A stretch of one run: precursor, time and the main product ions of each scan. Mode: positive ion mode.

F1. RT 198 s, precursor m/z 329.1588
[108.0013,25];[136.0374,27];[137.0221,42];[147.0078,34];[160.0442,26];[163.0056,41];[175.0434,26];[188.0423,27];[226.0607,25];[254.0967,25];[270.0927,26];[327.1243,54];[327.1591,38];[329.1623,100]

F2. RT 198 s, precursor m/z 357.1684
[95.9987,87];[103.0110,10];[120.0398,100];[121.0434,12];[131.0119,8];[137.0220,8];[146.0242,88];[166.0528,29];[174.0594,7];[192.0362,10];[207.0861,9];[338.1222,7];[355.1548,23];[357.1686,60]

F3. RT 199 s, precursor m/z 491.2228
[86.0482,20];[120.0412,21];[137.0228,19];[147.0081,88];[195.0591,28];[213.0631,24];[221.1040,30];[293.1358,61];[311.1480,36];[329.1603,100];[330.1643,24];[488.1955,28];[489.1936,36];[489.2965,17]

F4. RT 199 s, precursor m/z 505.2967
[80.9847,8];[86.0481,14];[120.0393,12];[152.0723,41];[158.0839,10];[180.0707,20];[233.1440,10];[235.1205,29];[406.2253,17];[502.1949,10];[502.2284,10];[503.2137,14];[503.2633,9];[505.2982,100]

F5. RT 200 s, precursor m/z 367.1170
[110.0174,2];[116.9926,6];[120.0408,2];[135.0062,18];[136.0094,2];[144.9924,13];[146.0235,6];[159.0583,3];[163.0057,100];[164.0090,9];[188.0418,14];[189.0443,3];[350.1224,2];[365.1732,5]

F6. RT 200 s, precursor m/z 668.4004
[86.0481,50];[163.0060,7];[199.1534,9];[227.1518,9];[284.1060,8];[312.1039,38];[397.1984,81];[398.2017,15];[425.1951,100];[426.1988,21];[510.2881,7];[538.2855,39];[539.2908,11];[666.3128,10]

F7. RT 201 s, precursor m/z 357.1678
[86.0484,51];[95.9986,64];[120.0398,100];[137.0232,44];[146.0241,83];[160.0419,24];[166.0538,32];[174.0595,25];[188.0419,25];[202.0593,26];[355.1208,37];[355.1551,63];[355.1912,29];[357.1679,73]

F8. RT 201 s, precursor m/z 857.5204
[86.0484,3];[110.0284,3];[136.0379,3];[159.0565,3];[163.0062,6];[319.1272,3];[476.2107,3];[744.4322,3];[854.2960,4];[854.4084,7];[855.3295,6];[855.4022,6];[855.4544,8];[857.5217,100]

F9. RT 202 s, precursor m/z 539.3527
[86.0481,100];[87.0519,8];[131.0789,6];[155.0464,6];[199.1535,19];[227.1515,11];[268.1458,23];[296.1435,55];[297.1460,11];[381.2388,42];[382.2404,10];[409.2359,52];[410.2386,13];[537.2233,5]

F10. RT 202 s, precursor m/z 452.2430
[86.0487,9];[110.0284,100];[156.0434,11];[159.0582,9];[197.1006,21];[198.1191,7];[209.0755,7];[222.0790,7];[227.0886,13];[271.1245,7];[449.1841,6];[450.1519,9];[450.1831,11];[450.2188,11]

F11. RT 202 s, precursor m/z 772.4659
[86.0478,4];[163.0075,4];[235.0939,4];[403.2235,3];[613.3691,4];[641.3651,4];[659.3809,6];[769.3083,4];[769.3777,6];[770.2823,6];[770.3466,5];[770.3989,6];[770.4857,8];[772.4670,100]

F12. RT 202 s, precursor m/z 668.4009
[86.0481,58];[120.0390,22];[163.0062,23];[195.0576,20];[245.1056,16];[284.1062,16];[312.1039,69];[397.1987,85];[398.2024,21];[425.1957,100];[426.1976,32];[538.2836,48];[665.3165,35];[666.3105,45]

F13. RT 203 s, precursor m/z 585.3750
[86.0481,27];[120.0396,45];[183.1186,100];[195.0599,23];[211.1178,89];[217.1083,54];[228.1464,98];[245.1062,93];[358.2004,53];[375.2282,23];[582.2228,25];[582.2487,28];[583.2395,33];[585.3718,28]

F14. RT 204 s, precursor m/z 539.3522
[86.0483,100];[87.0518,6];[183.0455,6];[195.0577,5];[199.1520,15];[227.1505,7];[268.1449,14];[296.1435,38];[297.1453,7];[381.2393,26];[382.2400,6];[409.2348,27];[410.2379,6];[536.2249,4]

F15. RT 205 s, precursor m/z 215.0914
[103.0089,21];[105.0259,93];[109.0319,25];[111.0128,100];[130.0256,14];[137.0338,29];[146.0216,12];[172.0457,21];[186.0600,13];[188.0786,16];[198.0547,13];[199.0585,17];[213.0751,13];[215.0907,30]

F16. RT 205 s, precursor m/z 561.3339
[120.0395,5];[147.0397,6];[154.0881,6];[163.0067,6];[195.0592,5];[197.1001,6];[207.0852,12];[233.1036,9];[244.1063,17];[392.2085,6];[558.2238,11];[558.2802,6];[559.2465,13];[561.3353,100]

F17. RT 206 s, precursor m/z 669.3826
[86.0480,92];[199.1520,15];[241.0599,12];[245.1638,32];[284.1043,20];[312.1026,80];[313.1066,11];[397.1978,100];[398.2005,23];[425.1945,90];[426.1992,24];[538.2826,22];[667.2767,10];[667.3148,11]

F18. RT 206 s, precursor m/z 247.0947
[135.0537,34];[137.0221,12];[159.0560,12];[176.0400,14];[186.0624,14];[188.0417,12];[201.0746,15];[202.0578,13];[202.0944,12];[204.0728,13];[215.0548,25];[229.0723,100];[230.0793,43];[245.1034,68]

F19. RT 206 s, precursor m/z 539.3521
[86.0481,100];[195.0588,11];[199.1512,12];[268.1444,21];[296.1432,40];[349.1979,19];[363.2152,10];[381.2393,39];[382.2422,9];[409.2359,33];[536.2281,9];[536.3278,40];[537.2308,11];[537.3295,17]

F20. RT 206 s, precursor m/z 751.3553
[163.0048,2];[183.1198,2];[211.1163,2];[229.1309,2];[247.0935,4];[248.0982,2];[449.1543,2];[748.2979,4];[748.3388,4];[748.4381,3];[749.3206,5];[749.3678,5];[749.4528,3];[751.3561,100]

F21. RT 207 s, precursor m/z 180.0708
[110.0180,12];[111.0127,12];[118.0242,25];[119.0300,17];[133.0141,63];[134.0204,12];[134.0578,11];[137.0307,12];[146.0243,26];[147.0318,100];[148.0371,22];[162.0580,49];[178.0556,16];[180.0704,31]

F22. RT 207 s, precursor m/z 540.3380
[86.0479,100];[87.0513,7];[155.0473,9];[183.0460,8];[195.0597,5];[199.1530,16];[227.1507,8];[245.1636,34];[246.1669,5];[268.1450,17];[296.1428,35];[297.1486,6];[381.2401,16];[409.2346,15]

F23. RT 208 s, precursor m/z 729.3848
[70.0123,3];[86.0479,11];[120.0396,25];[213.1333,4];[245.0904,100];[246.0933,11];[247.0967,4];[314.1906,3];[358.1856,5];[372.1795,14];[373.1842,3];[726.3535,3];[727.2747,4];[727.3289,4]

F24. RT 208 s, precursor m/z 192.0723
[83.0117,5];[108.9966,3];[110.0282,21];[123.0024,16];[133.0126,4];[137.0323,5];[138.0287,100];[146.0249,5];[147.0311,3];[148.0396,3];[152.0584,4];[153.0670,4];[190.0569,3];[192.0747,3]

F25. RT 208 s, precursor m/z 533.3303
[80.9843,11];[166.0892,75];[180.1074,22];[182.0872,15];[183.1189,20];[193.0693,11];[194.0882,37];[195.0573,12];[245.1072,11];[342.2251,10];[420.2379,16];[530.2145,28];[531.2495,20];[533.3313,100]

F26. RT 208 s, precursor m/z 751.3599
[86.0489,8];[120.0392,4];[136.0375,5];[163.0061,6];[184.0783,4];[211.1169,6];[409.2385,5];[748.2921,9];[748.3411,8];[748.3782,10];[748.4348,11];[749.3176,10];[749.3618,15];[751.3582,100]

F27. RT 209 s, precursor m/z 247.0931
[80.9842,7];[121.0346,10];[135.0540,30];[173.0763,8];[176.0388,8];[187.0557,15];[202.0606,7];[213.0761,21];[215.0556,37];[228.0773,8];[229.0724,100];[230.0806,59];[231.0848,10];[245.1061,76]

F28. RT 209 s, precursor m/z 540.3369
[86.0482,100];[87.0514,6];[155.0476,9];[183.0473,7];[199.1521,16];[227.1510,6];[245.1634,23];[246.1660,3];[268.1450,12];[296.1429,25];[297.1464,6];[381.2390,11];[382.2429,4];[409.2350,12]

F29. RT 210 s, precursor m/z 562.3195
[195.0592,5];[207.0862,21];[227.0894,6];[245.0905,17];[336.1399,16];[337.1409,5];[358.1848,9];[403.2244,7];[449.2295,59];[450.2328,14];[559.2209,4];[560.2259,8];[560.3003,4];[562.3206,100]

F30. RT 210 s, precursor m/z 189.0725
[79.9991,22];[118.0235,27];[121.0366,45];[130.0261,25];[144.0450,28];[145.0395,49];[146.0272,32];[146.0484,25];[147.0316,48];[148.0384,26];[159.0591,52];[160.0423,38];[162.0576,39];[189.0722,100]

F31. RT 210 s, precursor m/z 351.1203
[80.9840,3];[91.0078,4];[119.0072,19];[147.0082,100];[148.0121,9];[212.0450,4];[226.0639,3];[248.1194,6];[269.0823,3];[280.1131,5];[334.1277,5];[349.1433,6];[349.1705,5];[351.1256,7]

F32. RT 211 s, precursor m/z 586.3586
[70.0122,17];[86.0483,16];[120.0401,20];[183.1199,12];[211.1180,18];[217.1075,74];[218.1102,9];[229.1309,36];[245.1057,100];[246.1087,16];[358.1999,47];[359.2021,9];[583.2480,10];[584.2468,17]

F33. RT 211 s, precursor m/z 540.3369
[86.0484,100];[87.0520,8];[120.0398,6];[132.0637,6];[183.0466,7];[195.0590,11];[199.1525,13];[245.1641,29];[255.0896,6];[268.1460,15];[296.1436,23];[381.2386,14];[409.2337,11];[538.2188,9]

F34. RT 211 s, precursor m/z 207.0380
[79.0040,16];[105.0261,20];[107.0058,14];[119.0088,100];[120.9888,14];[133.0266,72];[135.0054,36];[136.0394,14];[149.0719,15];[161.0262,100];[163.0555,14];[164.0134,20];[165.0214,32];[207.0376,88]

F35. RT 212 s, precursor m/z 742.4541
[155.0472,52];[183.1189,72];[211.1173,100];[231.1463,29];[284.1199,27];[302.1335,26];[324.2146,44];[399.1950,28];[441.3010,96];[442.3047,24];[512.2823,28];[597.3783,24];[625.3703,32];[742.4523,37]

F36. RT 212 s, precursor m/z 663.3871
[86.0485,4];[166.0902,10];[183.1192,6];[194.0892,12];[228.1465,7];[313.1767,8];[341.1728,5];[408.2180,8];[568.3478,6];[660.2875,5];[661.2437,5];[661.3006,6];[661.3570,4];[663.3879,100]

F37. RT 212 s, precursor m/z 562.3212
[86.0479,11];[110.0271,15];[191.0435,13];[195.0577,13];[207.0857,24];[227.0883,16];[245.0897,16];[336.1388,21];[449.2313,48];[450.2348,17];[559.2349,13];[560.2208,23];[560.2603,18];[562.3206,100]

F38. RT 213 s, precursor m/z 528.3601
[153.1032,4];[154.0879,92];[155.0905,9];[170.0859,6];[171.1172,100];[172.1200,10];[195.0592,5];[282.1265,4];[305.2055,7];[306.1904,5];[323.2178,22];[324.2166,6];[341.2299,24];[342.2335,7]

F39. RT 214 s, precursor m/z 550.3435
[110.0287,2];[114.0860,2];[120.0396,3];[150.0559,3];[195.0582,4];[210.0848,4];[363.2129,61];[364.2159,13];[365.2207,2];[547.2312,3];[547.3239,2];[548.2279,6];[548.3657,2];[550.3444,100]

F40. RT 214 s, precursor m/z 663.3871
[86.0489,13];[166.0899,11];[176.0397,9];[194.0875,14];[211.1170,11];[228.1453,12];[313.1724,11];[329.1592,13];[337.0952,8];[660.3201,11];[660.3640,10];[661.2778,15];[661.3146,12];[663.3885,100]

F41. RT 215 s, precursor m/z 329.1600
[123.0040,20];[131.0461,10];[137.0220,33];[145.0645,12];[161.0256,17];[213.0644,13];[235.0871,12];[237.1050,12];[249.1052,15];[251.0844,12];[265.1029,10];[267.1176,12];[293.1346,19];[329.1605,100]

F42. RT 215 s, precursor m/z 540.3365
[86.0481,100];[155.0470,8];[183.0454,7];[195.0599,6];[199.1530,14];[207.0853,16];[226.0943,10];[227.1509,9];[245.1633,36];[246.1662,6];[268.1442,12];[296.1430,24];[381.2378,13];[409.2358,7]

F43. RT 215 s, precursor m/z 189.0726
[95.0047,11];[107.0167,60];[108.0233,16];[130.0261,19];[131.0219,25];[132.0286,20];[133.0353,11];[145.0402,100];[146.0473,55];[147.0327,18];[147.0558,23];[148.0382,12];[161.0719,14];[189.0721,42]

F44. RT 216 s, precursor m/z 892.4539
[86.0477,16];[120.0389,18];[199.0803,12];[227.0779,45];[372.1787,22];[407.1832,12];[408.1672,100];[409.1702,21];[485.2705,12];[562.3167,14];[889.3782,11];[889.5454,55];[890.4485,17];[890.5494,31]

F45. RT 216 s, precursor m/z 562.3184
[86.0481,9];[120.0394,8];[195.0598,8];[226.0945,14];[227.0882,6];[246.0981,7];[336.1387,18];[449.2312,47];[450.2347,15];[451.2441,8];[559.2131,8];[559.2510,8];[560.2239,14];[562.3208,100]

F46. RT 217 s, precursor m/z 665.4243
[86.0482,93];[116.0292,20];[185.1354,15];[199.1526,16];[215.1127,26];[310.1960,32];[338.1933,100];[339.1961,22];[423.2892,59];[424.2907,18];[451.2854,99];[452.2874,28];[550.3582,21];[663.3851,18]

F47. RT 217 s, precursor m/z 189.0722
[107.0169,36];[108.0246,20];[115.0108,17];[121.0365,27];[131.0218,29];[132.0321,20];[133.0378,15];[145.0408,100];[146.0482,56];[147.0312,22];[147.0554,25];[162.0567,17];[174.0546,16];[189.0726,69]

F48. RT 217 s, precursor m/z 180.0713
[91.0061,8];[109.0089,15];[111.0146,10];[118.0233,10];[119.0316,8];[120.0029,35];[133.0141,28];[134.0209,11];[137.0322,14];[146.0238,29];[147.0319,100];[148.0354,13];[162.0587,61];[180.0718,26]

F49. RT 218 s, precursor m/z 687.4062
[86.0486,11];[120.0398,8];[156.0442,4];[163.0052,7];[184.0746,4];[211.1144,4];[245.0970,4];[544.3500,4];[590.3522,10];[684.2943,8];[684.3306,8];[685.2448,7];[685.3192,11];[687.4084,100]

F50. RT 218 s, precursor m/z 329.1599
[137.0224,56];[149.0245,23];[161.0271,30];[162.0584,21];[174.0608,20];[190.0592,20];[216.0753,21];[268.0771,25];[284.1116,25];[285.1298,20];[310.1279,20];[327.1232,30];[327.1557,22];[329.1609,100]

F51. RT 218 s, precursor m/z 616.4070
[86.0481,17];[98.0511,100];[120.0393,18];[215.1277,22];[245.1417,61];[271.1236,20];[273.1400,56];[386.2340,53];[485.3135,20];[540.0069,20];[613.2859,18];[614.2401,23];[614.2849,21];[616.4058,47]

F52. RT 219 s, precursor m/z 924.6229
[310.1957,55];[393.2406,19];[409.2729,31];[411.2523,15];[492.3131,34];[510.3253,38];[581.3673,17];[591.3851,28];[609.3983,34];[680.4378,62];[681.4398,22];[793.5264,33];[794.5296,16];[924.6222,100]

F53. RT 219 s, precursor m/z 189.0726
[95.0033,19];[107.0170,10];[108.0240,10];[118.0239,14];[131.0221,18];[132.0304,24];[133.0376,13];[145.0402,100];[146.0471,84];[147.0341,13];[147.0542,45];[159.0568,7];[161.0739,10];[189.0730,69]

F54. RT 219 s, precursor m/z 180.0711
[103.0109,7];[109.0093,8];[118.0235,13];[120.0029,7];[124.0355,7];[133.0147,29];[134.0230,12];[146.0233,15];[147.0320,100];[148.0371,12];[151.0294,6];[162.0584,52];[163.0620,7];[180.0710,25]

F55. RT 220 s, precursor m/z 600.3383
[86.0479,30];[116.0287,21];[120.0397,100];[195.0591,19];[229.1308,15];[259.1228,14];[281.1338,11];[372.1821,21];[418.1945,22];[436.2081,17];[597.2203,11];[597.2662,15];[598.2156,22];[598.2563,24]

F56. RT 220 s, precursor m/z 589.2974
[86.0475,5];[120.0402,7];[184.0679,5];[195.0604,7];[217.1085,9];[245.1042,13];[287.0919,6];[329.1600,4];[358.1993,4];[586.2515,5];[586.2985,5];[587.2253,7];[587.2708,8];[589.2985,100]

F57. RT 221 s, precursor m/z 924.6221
[197.1003,20];[211.1169,18];[310.1949,57];[393.2409,20];[409.2727,33];[492.3124,30];[510.3244,44];[591.3847,26];[609.3973,33];[680.4370,60];[681.4416,25];[793.5238,36];[794.5281,18];[924.6220,100]

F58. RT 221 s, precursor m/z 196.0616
[68.9918,3];[83.0115,6];[97.0301,4];[108.9962,5];[110.0044,10];[110.0286,22];[111.0307,2];[123.0026,12];[125.0312,35];[126.0339,3];[138.0288,100];[139.0314,10];[196.0620,4]

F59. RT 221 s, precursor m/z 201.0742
[91.0074,100];[98.9300,60];[116.9442,28];[117.0162,29];[118.0239,63];[119.0213,13];[134.9601,25];[143.0366,16];[156.0469,20];[158.0598,24];[171.0355,13];[172.0434,16];[186.0586,13];[201.0745,92]

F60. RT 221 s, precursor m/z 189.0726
[107.0161,26];[118.0236,21];[131.0243,23];[132.0302,36];[133.0150,18];[133.0387,18];[144.0451,20];[145.0405,100];[146.0240,19];[146.0471,68];[147.0304,21];[147.0549,36];[174.0467,18];[189.0744,74]

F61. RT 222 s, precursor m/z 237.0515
[112.9809,30];[126.9992,32];[136.0742,8];[136.9860,10];[148.0786,8];[150.0437,45];[155.0001,100];[156.0032,13];[172.0437,6];[189.0745,9];[205.0677,8];[206.0786,19];[235.0724,13];[235.1190,22]

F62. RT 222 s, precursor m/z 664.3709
[86.0488,19];[120.0404,13];[136.0388,12];[166.0902,18];[194.0890,17];[195.0583,12];[229.1309,32];[338.1934,10];[661.3441,15];[661.3964,11];[662.2738,12];[662.3214,16];[662.3563,14];[664.3731,100]

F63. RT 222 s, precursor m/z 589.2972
[86.0483,4];[120.0403,4];[217.1073,5];[218.1096,3];[223.1187,3];[226.0948,4];[245.1055,11];[287.0928,6];[358.2014,3];[586.2642,4];[586.3315,3];[587.2825,5];[587.3167,5];[589.2975,100]

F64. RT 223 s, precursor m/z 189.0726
[91.0068,19];[115.0115,21];[118.0241,22];[131.0232,28];[132.0309,32];[144.0434,31];[145.0394,100];[146.0475,68];[147.0313,33];[147.0543,46];[159.0575,23];[160.0434,20];[161.0750,26];[189.0736,100]

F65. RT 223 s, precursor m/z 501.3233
[86.0482,29];[120.0398,14];[157.0996,27];[158.0839,100];[159.0863,11];[185.0971,11];[186.0822,93];[187.0862,14];[195.0590,27];[216.0759,11];[245.1633,19];[257.1270,41];[498.1854,13];[499.2154,18]

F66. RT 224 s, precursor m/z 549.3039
[86.0476,35];[120.0400,29];[195.0588,41];[207.0850,38];[227.0778,26];[229.0835,27];[239.1576,19];[247.0946,100];[285.1678,74];[546.2056,27];[546.2518,31];[546.2834,31];[547.2357,51];[547.3367,32]

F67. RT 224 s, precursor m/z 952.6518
[100.0668,45];[338.2299,33];[437.3057,49];[438.3087,19];[538.3578,49];[619.4179,30];[637.4290,65];[638.4354,18];[708.4696,100];[709.4747,43];[821.5568,67];[822.5677,29];[949.4827,20];[952.6579,91]

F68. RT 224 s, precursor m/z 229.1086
[103.0101,13];[105.0256,96];[106.0288,9];[110.0045,10];[125.0313,100];[146.0595,8];[161.0381,11];[172.0435,11];[182.0660,20];[184.0436,9];[186.0620,13];[210.0645,23];[227.0963,10];[229.1089,13]

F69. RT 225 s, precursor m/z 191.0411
[91.0070,29];[115.0118,16];[117.0271,16];[118.0231,13];[123.0020,14];[131.0208,13];[138.0291,44];[145.0389,53];[146.0224,13];[146.0474,37];[147.0310,16];[147.0540,20];[189.0720,47];[191.0413,100]

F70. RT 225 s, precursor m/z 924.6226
[211.1179,17];[310.1965,36];[326.2273,14];[377.1704,24];[409.2719,19];[439.3196,22];[492.3137,21];[510.3241,30];[591.3879,19];[609.3973,25];[680.4359,31];[681.4418,13];[793.5250,24];[924.6225,100]

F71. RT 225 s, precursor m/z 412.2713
[70.0126,31];[86.0494,9];[95.0031,7];[95.9976,7];[140.1073,7];[154.0878,100];[155.0904,11];[182.0877,71];[183.0904,8];[195.0580,8];[280.1130,6];[410.1531,18];[410.1815,17];[410.2173,11]

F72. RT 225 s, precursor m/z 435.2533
[120.0409,7];[151.0874,21];[165.0672,14];[193.0664,10];[195.0584,11];[207.0856,39];[208.0889,9];[222.0846,41];[223.0882,8];[289.1669,10];[335.1805,100];[336.1835,18];[433.2013,14];[435.2520,19]

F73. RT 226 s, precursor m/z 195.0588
[83.0113,6];[108.9969,3];[110.0286,22];[123.0023,11];[125.0312,5];[138.0287,100];[139.0315,6];[195.0591,33]

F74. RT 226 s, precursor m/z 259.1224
[98.9300,21];[122.0444,14];[135.0530,22];[149.0717,31];[163.0888,43];[201.0742,30];[215.0869,14];[227.0925,14];[229.0720,60];[230.0769,13];[243.0916,67];[244.0978,62];[245.0991,15];[259.1228,100]

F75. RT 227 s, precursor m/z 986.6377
[86.0477,2];[293.1661,2];[364.2461,2];[392.2430,3];[475.2864,2];[493.2990,3];[555.3742,2];[592.3658,2];[663.4097,3];[668.4609,2];[983.4529,2];[983.5225,2];[984.5310,2];[986.6395,100]

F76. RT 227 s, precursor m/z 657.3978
[70.0124,18];[86.0480,17];[120.0406,18];[183.1198,54];[195.0596,20];[211.1179,41];[217.1077,30];[228.1466,100];[245.1053,24];[281.1314,18];[283.1465,71];[654.2458,18];[654.3190,21];[655.3293,27]

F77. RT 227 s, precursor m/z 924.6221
[183.1184,17];[197.1004,21];[310.1964,30];[393.2427,17];[409.2708,20];[492.3137,17];[510.3275,27];[609.3978,22];[680.4378,31];[793.5226,17];[921.4391,18];[921.5112,20];[922.4875,29];[924.6237,100]

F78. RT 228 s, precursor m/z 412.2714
[70.0133,33];[86.0485,16];[95.0029,16];[95.9976,18];[137.0205,23];[151.0415,22];[154.0876,100];[167.0827,16];[182.0877,93];[195.0609,23];[364.1403,17];[410.1509,50];[410.1857,30];[410.2590,27]

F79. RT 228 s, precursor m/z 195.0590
[83.0115,5];[108.9967,3];[110.0284,20];[123.0025,11];[125.0307,3];[138.0287,100];[139.0321,7];[195.0591,30]

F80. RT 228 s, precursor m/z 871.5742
[213.1339,31];[227.1515,17];[320.1451,53];[326.2294,83];[327.2318,17];[340.2463,19];[411.3227,15];[433.2373,16];[439.3209,100];[440.3250,31];[453.3371,12];[524.4141,13];[552.4101,51];[553.4152,18]

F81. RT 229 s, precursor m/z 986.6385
[320.1451,2];[329.1867,2];[442.2817,4];[475.2907,2];[555.3719,7];[556.3810,2];[668.4612,5];[669.4669,2];[983.4518,4];[984.4125,2];[984.4920,3];[984.5386,3];[984.5974,3];[986.6404,100]

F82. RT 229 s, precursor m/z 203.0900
[80.9838,9];[121.0354,100];[122.0407,11];[132.0417,15];[144.0405,9];[145.0392,47];[146.0479,22];[147.0302,11];[159.0579,69];[160.0650,44];[161.0500,10];[161.0721,20];[162.0576,12];[203.0908,64]

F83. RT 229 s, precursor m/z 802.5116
[86.0487,13];[120.0395,7];[136.0390,5];[183.1172,6];[211.1179,9];[263.1563,15];[393.2418,5];[406.2620,7];[630.4226,7];[799.3382,11];[799.4147,9];[800.3297,9];[800.4217,9];[802.5138,100]

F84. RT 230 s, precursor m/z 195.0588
[83.0115,5];[108.9965,3];[110.0281,20];[123.0023,12];[138.0288,100];[139.0308,6];[195.0592,29]

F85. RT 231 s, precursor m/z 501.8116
[86.0485,100];[120.0404,15];[132.0633,44];[152.0719,24];[157.1006,14];[180.0714,26];[195.0585,20];[245.1640,41];[293.1676,18];[310.1964,15];[390.2271,16];[487.2886,13];[499.2262,29];[500.2112,41]

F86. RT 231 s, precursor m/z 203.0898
[121.0344,68];[122.0426,20];[132.0409,17];[135.0531,72];[145.0389,54];[146.0237,20];[146.0468,27];[159.0583,74];[160.0399,31];[160.0649,50];[161.0495,20];[161.0747,27];[174.0599,19];[203.0891,100]

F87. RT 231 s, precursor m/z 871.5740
[213.1332,32];[320.1454,75];[326.2284,100];[327.2310,16];[340.2452,23];[357.1874,19];[433.2373,16];[439.3200,90];[440.3244,29];[453.3350,17];[552.4084,63];[553.4134,20];[868.4395,16];[871.5817,15]

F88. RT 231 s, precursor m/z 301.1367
[91.0072,6];[111.0494,16];[137.0297,7];[138.0410,16];[146.0603,9];[152.0594,7];[153.0677,100];[154.0714,11];[192.0733,9];[229.1449,14];[254.0966,7];[257.1442,11];[299.1222,7];[301.1365,16]

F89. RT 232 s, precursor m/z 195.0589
[83.0115,5];[108.9967,4];[110.0282,23];[123.0027,11];[138.0287,100];[139.0316,6];[195.0594,29]

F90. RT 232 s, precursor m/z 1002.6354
[390.2276,5];[489.3016,6];[572.3419,4];[590.3527,6];[591.3586,2];[671.4129,6];[672.4146,2];[689.4243,5];[760.4661,11];[761.4709,5];[873.5521,5];[874.5555,3];[1000.6288,2];[1002.6349,100]

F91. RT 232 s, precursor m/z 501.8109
[86.0483,100];[132.0645,44];[152.0721,45];[157.0985,28];[180.0729,31];[195.0587,44];[239.1168,30];[245.1639,52];[390.2264,29];[392.2055,55];[499.2132,61];[500.1710,41];[500.2137,74];[500.2523,72]

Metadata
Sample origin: Paenibacillus peoriae
MS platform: impact HD
Study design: Bacterial strains (Paenibacillus peoriae, Pseudomonas fluorescens and an unknown Paenibacillus) were grown on ground coffee and sampled over a time course of 0 to 7 days. Coffee without inoculum serves as a matrix control.
Sample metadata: extract: 50% methanol in water; material: ground coffee culture extract; time: day 2
Title: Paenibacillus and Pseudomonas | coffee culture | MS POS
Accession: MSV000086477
